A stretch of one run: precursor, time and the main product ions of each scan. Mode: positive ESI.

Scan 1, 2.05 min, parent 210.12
strong (>30%): 210.12
medium (5-30%): 70.17 100.16 123.08
weak (<5%): 88.16 154.13

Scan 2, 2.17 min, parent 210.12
strong (>30%): 210.12
medium (5-30%): 70.17 88.16 100.16 123.08
weak (<5%): 154.13

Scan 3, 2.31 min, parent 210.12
strong (>30%): 210.12
medium (5-30%): 70.17 123.08 154.13
weak (<5%): 88.16

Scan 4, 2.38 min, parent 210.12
strong (>30%): 210.12
medium (5-30%): 70.17 86.18 123.08

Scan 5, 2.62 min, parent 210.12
strong (>30%): 210.12
medium (5-30%): 70.17 123.08

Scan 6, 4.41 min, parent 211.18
strong (>30%): 211.18
medium (5-30%): 70.17 98.14 154.13
weak (<5%): 114.16

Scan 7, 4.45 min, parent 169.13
strong (>30%): 169.13
medium (5-30%): 115.13
weak (<5%): 142.13

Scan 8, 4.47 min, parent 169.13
strong (>30%): 169.13
medium (5-30%): 115.13
weak (<5%): 142.13

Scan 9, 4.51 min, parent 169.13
strong (>30%): 169.13
medium (5-30%): 115.13
weak (<5%): 142.13

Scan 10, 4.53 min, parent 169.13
strong (>30%): 169.13
medium (5-30%): 115.13
weak (<5%): 142.13

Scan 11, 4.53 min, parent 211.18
strong (>30%): 211.18
medium (5-30%): 70.17 98.14 138.19

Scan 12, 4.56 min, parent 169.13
strong (>30%): 169.13
medium (5-30%): 115.13
weak (<5%): 142.13

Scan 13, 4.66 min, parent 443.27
strong (>30%): 232.10 233.16
medium (5-30%): 251.17
weak (<5%): 70.17

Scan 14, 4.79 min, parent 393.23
strong (>30%): 114.16 128.17 273.21
medium (5-30%): 72.18 86.19 216.16 231.21 393.23
weak (<5%): 132.17 156.12

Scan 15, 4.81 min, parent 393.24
strong (>30%): 114.16 128.17 273.21
medium (5-30%): 72.18 86.19 216.16 231.21 309.20 393.23
weak (<5%): 100.19

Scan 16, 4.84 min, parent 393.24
strong (>30%): 114.16 128.17 273.21
medium (5-30%): 72.18 86.19 216.16 231.21 393.23
weak (<5%): 164.16 198.16

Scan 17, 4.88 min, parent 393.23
strong (>30%): 114.16 273.21
medium (5-30%): 72.18 86.19 128.17 150.15 231.21 393.23
weak (<5%): 198.16

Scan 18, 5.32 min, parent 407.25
strong (>30%): 86.19 128.17 287.22
medium (5-30%): 245.22 407.25
weak (<5%): 164.16

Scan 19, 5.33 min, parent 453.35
strong (>30%): 100.19 210.19 453.35
medium (5-30%): 226.23 326.30
weak (<5%): 128.14

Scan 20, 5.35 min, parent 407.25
strong (>30%): 128.17 287.22
medium (5-30%): 86.19 230.17 245.22 407.25
weak (<5%): 164.16 371.23

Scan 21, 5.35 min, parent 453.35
strong (>30%): 100.19 210.19 453.35
medium (5-30%): 182.20 226.23 326.30
weak (<5%): 111.12 128.14

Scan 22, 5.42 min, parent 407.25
strong (>30%): 86.19 128.17 287.22
medium (5-30%): 407.25
weak (<5%): 164.16

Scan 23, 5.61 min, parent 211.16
strong (>30%): 182.13 211.16
weak (<5%): 70.17

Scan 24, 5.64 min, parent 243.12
strong (>30%): 172.14 198.11 243.12
weak (<5%): 103.13

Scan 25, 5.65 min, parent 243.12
strong (>30%): 172.14 198.11 243.12
medium (5-30%): 145.14 170.12 216.12
weak (<5%): 103.13

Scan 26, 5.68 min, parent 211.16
strong (>30%): 182.13 211.16
weak (<5%): 70.17

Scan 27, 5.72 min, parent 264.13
strong (>30%): 215.12 246.13
medium (5-30%): 228.12 264.13
weak (<5%): 182.14

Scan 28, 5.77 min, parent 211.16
strong (>30%): 182.13 211.16
weak (<5%): 70.17

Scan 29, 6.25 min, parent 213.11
strong (>30%): 185.12 213.10
medium (5-30%): 140.11 195.10
weak (<5%): 211.12

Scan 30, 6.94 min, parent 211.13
strong (>30%): 169.13 193.12 211.13
weak (<5%): 70.17

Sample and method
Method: positive mode LC-MS/MS
Run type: medium control
Strain: SCSIO 001680 (strain 63)
Material: culture supernatant and cell pellet extract
Time: 12 days
Medium: R5A
Project: Streptomyces sp. SCSIO 001680 associated with nudibranch
Tags: streptomyces metablom
MassIVE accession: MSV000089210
